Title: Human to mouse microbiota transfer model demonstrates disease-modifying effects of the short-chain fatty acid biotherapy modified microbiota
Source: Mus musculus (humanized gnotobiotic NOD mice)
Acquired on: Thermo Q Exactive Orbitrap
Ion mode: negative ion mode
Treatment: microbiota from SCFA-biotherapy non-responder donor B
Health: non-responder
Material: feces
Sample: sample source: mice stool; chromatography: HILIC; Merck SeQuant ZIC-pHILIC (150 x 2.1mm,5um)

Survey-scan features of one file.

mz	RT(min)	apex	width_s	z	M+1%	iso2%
120.070	12.67	6.4e5	15	-	-	-
293.112	12.67	6.3e5	16	-	-	-
173.065	12.67	4.9e5	29	-	-	-
403.121	12.67	4.2e5	24	-	-	-
416.178	12.67	2.4e5	64	-	-	-
321.065	12.67	2.4e5	19	-	-	-
252.088	12.68	4.3e5	32	-	-	-
379.150	12.68	3.2e5	16	-	-	-
366.139	12.68	2.5e5	33	-	-	-
162.960	12.70	2.2e6	96	-	-	-
245.043	12.70	7.2e5	19	-	-	-
257.078	12.70	6.7e5	32	-	-	-
225.049	12.70	5.5e5	26	-	-	-
470.265	12.70	4.4e5	42	-	-	-
325.100	12.70	4.2e5	25	-	-	-
304.067	12.70	3.6e5	20	-	-	-
218.055	12.70	3.3e5	22	-	-	-
140.978	12.71	1.3e6	108	-	-	-
194.043	12.71	1.2e6	28	-	-	-
373.125	12.71	5.2e5	18	-	-	-
287.125	12.71	4.9e5	25	-	-	-
256.236	12.71	2.3e5	174	-	-	-
196.073	12.73	8.6e5	23	-	-	-
286.188	12.73	8.0e5	24	-	-	-
199.028	12.73	4.7e5	22	-	-	-
201.077	12.73	4.3e5	55	-	-	-
222.070	12.74	8.9e5	35	-	-	-
283.093	12.74	5.0e5	24	-	-	-
136.033	12.74	3.1e5	19	-	-	-
255.099	12.74	2.8e5	43	-	-	-
413.130	12.74	2.7e5	25	-	-	-
156.078	12.74	2.5e5	15	-	-	-
303.120	12.76	1.6e6	90	-	-	-
405.071	12.76	8.7e5	101	1	18	-
373.161	12.76	2.4e5	18	-	-	-
287.051	12.77	3.3e5	20	-	-	-
403.087	12.77	3.1e5	14	-	-	-
359.075	12.77	2.8e5	33	-	-	-
179.567	12.77	2.6e5	33	-	-	-
154.062	12.79	7.7e5	30	-	-	-
